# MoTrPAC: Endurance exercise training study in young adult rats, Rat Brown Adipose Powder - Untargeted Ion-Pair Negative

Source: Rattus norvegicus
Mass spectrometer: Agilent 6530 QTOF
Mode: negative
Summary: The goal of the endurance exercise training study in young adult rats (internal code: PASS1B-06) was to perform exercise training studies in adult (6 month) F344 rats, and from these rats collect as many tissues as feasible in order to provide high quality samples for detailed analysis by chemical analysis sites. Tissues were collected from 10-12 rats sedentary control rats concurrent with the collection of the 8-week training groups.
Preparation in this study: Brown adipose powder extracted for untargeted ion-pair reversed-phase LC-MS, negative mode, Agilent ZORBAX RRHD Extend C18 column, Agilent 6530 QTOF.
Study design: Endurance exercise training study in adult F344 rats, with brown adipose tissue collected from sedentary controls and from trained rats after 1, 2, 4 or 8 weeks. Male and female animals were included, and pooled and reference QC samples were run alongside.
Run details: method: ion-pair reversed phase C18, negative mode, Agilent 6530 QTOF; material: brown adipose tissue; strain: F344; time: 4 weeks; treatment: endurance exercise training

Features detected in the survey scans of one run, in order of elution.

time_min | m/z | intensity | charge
5.95 | 986.608 | 3.0e3 | -
5.95 | 637.772 | 2.9e3 | -
5.95 | 635.773 | 2.7e3 | -
5.95 | 512.836 | 2.6e3 | -
5.95 | 539.796 | 2.3e3 | -
5.97 | 446.821 | 8.8e3 | -
5.97 | 586.855 | 7.9e3 | -
5.97 | 716.140 | 6.3e3 | -
5.97 | 101.026 | 5.4e3 | -
5.97 | 642.775 | 4.6e3 | -
5.97 | 196.952 | 4.3e3 | -
5.97 | 684.832 | 3.4e3 | -
5.97 | 608.837 | 2.7e3 | -
5.97 | 276.863 | 2.5e3 | -
5.99 | 618.163 | 7.8e3 | 1
5.99 | 510.860 | 6.6e3 | -
5.99 | 198.919 | 4.8e3 | -
5.99 | 590.096 | 4.3e3 | -
5.99 | 546.795 | 2.4e3 | -
6.00 | 428.849 | 8.9e3 | -
6.00 | 728.794 | 7.4e3 | -
6.00 | 762.732 | 6.0e3 | -
6.00 | 860.708 | 4.3e3 | -
6.00 | 322.827 | 4.0e3 | -
6.00 | 448.817 | 3.9e3 | -
6.00 | 836.098 | 3.5e3 | -
6.00 | 320.826 | 3.2e3 | -
6.00 | 330.875 | 2.7e3 | -
6.00 | 316.827 | 2.7e3 | -
6.00 | 346.296 | 2.5e3 | -
6.00 | 319.828 | 2.2e3 | -
6.00 | 826.769 | 2.2e3 | -
6.02 | 842.736 | 1.0e4 | -
6.02 | 848.753 | 4.0e3 | -
6.02 | 388.065 | 3.8e3 | 1
6.02 | 664.754 | 3.4e3 | -
6.02 | 290.087 | 3.0e3 | -
6.02 | 764.729 | 2.8e3 | -
6.02 | 980.665 | 2.5e3 | -
6.02 | 956.678 | 2.4e3 | -
6.04 | 750.777 | 6.5e3 | -
6.04 | 864.718 | 6.4e3 | -
6.04 | 652.799 | 5.1e3 | -
6.04 | 962.695 | 3.9e3 | -
6.05 | 646.784 | 9.9e3 | -
6.05 | 434.864 | 9.8e3 | -
6.05 | 99.926 | 5.0e3 | -
6.05 | 336.887 | 4.0e3 | -
6.05 | 548.808 | 3.9e3 | -
6.05 | 766.743 | 3.4e3 | -
6.05 | 554.823 | 2.6e3 | -
6.07 | 137.892 | 8.9e3 | -
6.07 | 138.891 | 3.3e3 | -
6.07 | 460.008 | 2.5e3 | -
6.09 | 957.970 | 5.1e3 | -
6.09 | 611.145 | 3.7e3 | 1
6.10 | 450.831 | 2.4e3 | -
6.14 | 72.944 | 7.9e3 | -
6.15 | 270.797 | 2.7e3 | -
6.19 | 436.944 | 3.9e3 | 1
6.19 | 153.869 | 3.2e3 | -
6.19 | 155.866 | 2.7e3 | -
6.20 | 70.947 | 1.1e4 | -
6.20 | 498.939 | 3.5e3 | -
6.20 | 596.916 | 3.1e3 | -
6.20 | 694.893 | 3.1e3 | -
6.20 | 612.885 | 2.5e3 | -
6.22 | 476.957 | 7.7e3 | -
6.22 | 574.936 | 3.8e3 | -
6.22 | 856.946 | 3.4e3 | -
6.22 | 850.932 | 2.8e3 | -
6.24 | 736.987 | 4.6e3 | 1
6.24 | 1019.001 | 3.2e3 | -
6.24 | 774.935 | 2.6e3 | -
6.25 | 1181.053 | 5.6e3 | 1
6.27 | 199.001 | 8.4e3 | -
6.27 | 525.071 | 6.6e3 | -
6.27 | 592.976 | 4.2e3 | -
6.27 | 610.947 | 2.2e3 | -
6.29 | 378.981 | 1.0e4 | -
6.29 | 78.960 | 1.0e4 | -
6.29 | 1077.059 | 9.2e3 | 1
6.29 | 915.006 | 8.6e3 | 1
6.29 | 899.039 | 8.3e3 | 1
6.29 | 1175.035 | 7.3e3 | -
6.29 | 654.977 | 6.6e3 | -
6.29 | 316.981 | 6.5e3 | -
6.29 | 557.004 | 5.3e3 | -
6.29 | 660.993 | 4.8e3 | -
6.29 | 936.991 | 4.8e3 | 1
6.29 | 1197.016 | 4.4e3 | 1
6.29 | 1099.042 | 4.1e3 | 1
6.29 | 59.014 | 3.8e3 | -
6.29 | 598.993 | 3.5e3 | -
6.29 | 138.980 | 3.4e3 | -
6.29 | 1012.982 | 3.3e3 | -
6.29 | 752.953 | 3.3e3 | 1
6.29 | 1034.965 | 3.2e3 | 1
6.29 | 318.979 | 2.8e3 | -
6.29 | 1105.055 | 2.8e3 | -
